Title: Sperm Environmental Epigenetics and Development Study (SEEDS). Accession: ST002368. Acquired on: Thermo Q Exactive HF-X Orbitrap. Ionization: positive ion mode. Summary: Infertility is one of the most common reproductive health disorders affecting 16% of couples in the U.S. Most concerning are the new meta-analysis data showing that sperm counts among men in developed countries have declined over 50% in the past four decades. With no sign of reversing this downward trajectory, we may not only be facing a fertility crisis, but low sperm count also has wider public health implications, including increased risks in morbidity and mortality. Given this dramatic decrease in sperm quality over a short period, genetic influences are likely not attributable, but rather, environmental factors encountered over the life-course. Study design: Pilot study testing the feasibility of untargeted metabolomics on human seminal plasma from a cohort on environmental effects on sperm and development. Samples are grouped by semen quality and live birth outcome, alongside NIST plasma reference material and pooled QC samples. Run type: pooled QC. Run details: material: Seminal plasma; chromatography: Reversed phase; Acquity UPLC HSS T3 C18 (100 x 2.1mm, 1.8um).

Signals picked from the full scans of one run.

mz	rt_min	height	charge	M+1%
161.096	10.39	1.4e6	-	-
229.122	10.39	1.3e6	-	-
205.122	10.39	1.3e6	-	-
119.086	10.39	1.3e6	-	-
133.101	10.39	1.3e6	-	-
271.169	10.39	1.2e6	-	-
217.122	10.41	4.4e6	-	-
155.086	10.41	3.2e6	-	-
159.080	10.41	2.3e6	-	-
166.985	10.46	2.7e7	-	-
134.118	10.46	1.4e7	-	-
417.225	10.46	4.9e6	-	-
345.167	10.46	2.0e6	-	-
377.232	10.46	1.7e6	-	-
197.006	10.46	1.1e6	-	-
151.005	10.48	1.8e7	-	-
241.141	10.48	2.9e6	-	-
193.120	10.48	2.7e6	-	-
209.115	10.48	1.8e6	-	-
201.149	10.48	9.2e5	-	-
421.256	10.51	4.1e6	-	-
345.242	10.51	2.9e6	-	-
389.193	10.56	4.6e6	-	-
359.222	10.58	2.9e7	1	25
341.211	10.58	1.7e7	-	-
405.225	10.58	1.6e7	1	22
377.232	10.58	1.3e7	1	21
236.072	10.58	8.6e6	-	-
214.090	10.58	6.4e6	-	-
443.204	10.58	5.9e6	-	-
246.243	10.58	5.8e6	-	-
297.185	10.58	5.7e6	1	22
365.232	10.58	3.8e6	-	-
403.211	10.58	3.6e6	-	-
421.222	10.58	2.5e6	-	-
314.232	10.58	1.8e6	-	-
347.222	10.58	1.2e6	-	-
391.179	10.63	1.0e7	1	21
257.153	10.63	9.4e6	-	-
353.232	10.63	5.8e6	1	22
271.206	10.63	5.3e6	-	-
289.216	10.63	5.2e6	-	-
275.164	10.63	4.6e6	-	-
389.141	10.63	4.4e6	-	-
420.159	10.63	4.1e6	-	-
423.205	10.63	3.7e6	-	-
281.190	10.63	2.9e6	-	-
93.802	10.63	2.2e6	-	-
301.216	10.63	2.2e6	-	-
409.152	10.63	2.1e6	-	-
201.127	10.63	1.8e6	-	-
349.237	10.63	1.6e6	-	-
229.159	10.63	1.6e6	-	-
319.226	10.63	1.5e6	-	-
117.070	10.63	1.4e6	-	-
391.188	10.63	1.3e6	-	-
247.169	10.63	1.0e6	-	-
347.183	10.66	4.1e6	-	-
275.200	10.66	3.9e6	-	-
271.169	10.66	2.4e6	-	-
159.117	10.66	1.8e6	-	-
394.259	10.66	1.5e6	-	-
498.285	10.68	5.4e6	1	32
500.301	10.68	4.6e6	-	-
419.240	10.71	1.0e7	-	-
343.227	10.71	4.5e6	-	-
225.110	10.71	2.7e6	-	-
337.237	10.71	1.0e6	-	-
166.985	10.73	2.6e7	-	-
817.766	10.73	1.7e7	3	79
273.185	10.73	1.7e6	-	-
145.050	10.73	9.2e5	-	-
407.240	10.76	1.7e7	-	-
392.243	10.76	1.3e6	-	-
275.164	10.81	9.6e6	-	-
407.152	10.81	9.6e6	-	-
397.196	10.81	8.9e6	-	-
271.205	10.81	8.6e6	-	-
257.153	10.81	8.3e6	-	-
289.216	10.81	6.8e6	-	-
281.190	10.81	6.3e6	-	-
409.152	10.81	5.8e6	-	-
331.227	10.81	5.5e6	-	-
498.285	10.81	5.4e6	1	30
349.237	10.81	5.1e6	-	-
93.802	10.81	4.0e6	-	-
91.054	10.81	3.7e6	-	-
420.159	10.81	3.7e6	-	-
386.199	10.81	3.3e6	-	-
129.070	10.81	2.7e6	-	-
107.049	10.81	2.6e6	-	-
411.147	10.81	2.2e6	-	-
145.101	10.81	2.1e6	-	-
131.086	10.81	2.1e6	-	-
201.127	10.81	2.0e6	-	-
143.086	10.81	1.9e6	-	-
147.081	10.81	1.9e6	-	-
105.070	10.81	1.8e6	-	-
128.062	10.81	1.8e6	-	-
229.159	10.81	1.7e6	-	-
117.070	10.81	1.6e6	-	-
107.086	10.81	1.5e6	-	-
163.112	10.81	1.4e6	-	-
438.170	10.81	1.4e6	-	-
159.117	10.81	1.4e6	-	-
205.122	10.81	1.3e6	-	-
219.138	10.81	1.3e6	-	-
189.127	10.81	1.3e6	-	-
133.065	10.81	1.3e6	-	-
159.081	10.81	1.3e6	-	-
389.141	10.81	1.2e6	-	-
367.209	10.81	1.2e6	-	-
145.065	10.81	1.2e6	-	-
115.054	10.81	1.1e6	-	-
94.041	10.81	9.6e5	-	-
134.118	10.83	1.4e7	-	-
347.183	10.83	7.5e6	1	21
289.180	10.83	3.2e6	-	-
307.190	10.83	2.9e6	-	-
417.225	10.83	2.6e6	-	-
221.115	10.83	1.6e6	-	-
377.231	10.83	1.5e6	-	-
359.222	10.83	1.2e6	-	-
446.290	10.85	2.0e6	1	30
393.225	10.88	3.8e6	-	-
500.301	10.88	1.6e6	-	-
134.118	10.91	1.5e7	-	-
132.958	10.91	1.2e7	-	-
407.240	10.91	4.1e6	-	-
405.225	10.91	2.1e6	-	-
209.151	10.91	1.3e6	-	-
118.123	10.93	2.8e7	-	-
241.141	10.93	1.1e7	1	12
209.115	10.93	5.8e6	-	-
187.133	10.93	4.0e6	-	-
109.101	10.93	3.0e6	-	-
361.237	10.96	1.8e7	1	22
349.198	10.96	1.5e7	1	21
343.227	10.96	1.3e7	1	23
379.248	10.96	1.0e7	1	26
325.216	10.96	5.6e6	-	-
435.206	10.96	5.0e6	-	-
291.195	10.96	4.1e6	-	-
273.185	10.96	3.4e6	-	-
375.214	10.98	1.9e7	1	22
335.221	10.98	1.1e7	1	21
391.179	10.98	2.0e6	-	-
300.204	10.98	1.4e6	-	-
268.188	11.01	2.1e6	-	-
236.162	11.01	1.6e6	-	-
214.180	11.01	1.2e6	-	-
163.977	11.06	2.5e7	-	-
196.003	11.06	2.4e7	-	-
173.029	11.06	1.6e7	-	-
134.997	11.06	8.0e6	-	-
421.256	11.06	6.9e6	1	23
345.242	11.06	5.1e6	-	-
179.104	11.06	3.6e6	-	-
381.263	11.06	2.9e6	-	-
139.112	11.06	2.3e6	-	-
327.232	11.06	2.3e6	-	-
363.253	11.06	2.1e6	-	-
157.122	11.06	1.5e6	-	-
118.979	11.09	1.9e7	-	-
163.112	11.09	1.3e7	-	-
107.049	11.09	1.9e6	-	-
83.022	11.09	1.5e6	-	-
261.110	11.11	6.5e6	1	13
197.115	11.11	1.6e6	-	-
118.123	11.14	2.8e7	-	-
273.185	11.14	4.5e6	-	-
237.146	11.17	6.3e6	-	-
419.240	11.17	3.5e6	-	-
117.070	11.17	2.5e6	-	-
229.159	11.17	2.5e6	-	-
349.189	11.17	2.5e6	-	-
145.065	11.17	1.8e6	-	-
133.065	11.17	1.8e6	-	-
397.198	11.17	1.1e6	-	-
245.078	11.19	4.4e6	-	-
169.120	11.19	9.3e5	-	-
399.214	11.27	1.4e7	1	23
245.190	11.27	9.3e6	1	19
305.211	11.27	7.6e6	-	-
365.163	11.27	5.7e6	1	19
377.230	11.27	5.4e6	-	-
91.054	11.27	4.4e6	-	-
303.157	11.27	4.0e6	-	-
411.169	11.27	3.3e6	-	-
301.216	11.27	2.6e6	-	-
237.185	11.27	2.6e6	-	-
324.225	11.27	2.3e6	-	-
395.152	11.27	2.3e6	-	-
135.080	11.27	2.2e6	-	-
119.086	11.27	2.2e6	-	-
149.010	11.27	1.9e6	-	-
209.154	11.27	1.7e6	-	-
193.122	11.27	1.4e6	-	-
147.081	11.27	1.4e6	-	-
319.227	11.27	1.4e6	-	-
